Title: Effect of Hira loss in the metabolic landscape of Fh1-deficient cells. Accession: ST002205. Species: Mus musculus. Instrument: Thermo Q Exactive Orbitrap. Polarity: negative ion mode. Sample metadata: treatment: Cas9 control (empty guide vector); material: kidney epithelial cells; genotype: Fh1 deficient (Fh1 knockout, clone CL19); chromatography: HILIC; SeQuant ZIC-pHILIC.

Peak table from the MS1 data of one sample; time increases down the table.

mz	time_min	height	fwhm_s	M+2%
264.743	21.43	1.2e5	84	-
154.948	21.45	6.1e5	9	-
444.200	21.45	2.4e5	120	-
155.947	21.47	7.2e4	98	-
220.767	21.53	1.0e5	68	-
228.932	21.54	9.2e4	96	-
125.900	21.56	1.6e5	21	-
205.833	21.56	7.5e4	68	-
224.763	21.58	1.6e5	74	-
219.187	21.58	8.5e4	92	-
194.869	21.58	7.0e4	73	-
78.919	21.60	3.1e5	54	-
222.765	21.60	2.0e5	84	-
167.852	21.62	2.8e5	103	-
219.165	21.64	8.3e4	79	-
154.948	21.70	5.9e5	27	-
270.739	21.70	8.9e4	86	-
219.187	21.70	8.5e4	14	-
125.900	21.80	1.5e5	12	-
126.905	21.80	9.0e4	112	-
87.045	21.88	9.5e5	712	-
219.185	21.94	8.2e4	35	-
138.020	22.02	7.6e5	59	-
106.041	22.02	7.8e4	12	-
154.948	22.08	5.6e5	12	-
85.029	22.08	2.8e5	103	-
80.917	22.08	2.6e5	7	-
125.900	22.10	1.7e5	33	-
219.165	22.13	8.2e4	33	-
219.187	22.31	9.7e4	44	-
80.965	22.63	3.0e5	61	-
125.900	22.79	1.5e5	26	-
219.187	22.85	8.3e4	21	-
219.187	22.94	8.8e4	20	-
125.900	22.98	1.3e5	8	-
125.900	23.12	1.3e5	9	-
219.187	23.16	8.6e4	13	-
404.189	23.20	9.2e4	58	-
125.900	23.30	1.7e5	22	-
138.020	23.34	8.3e5	123	-
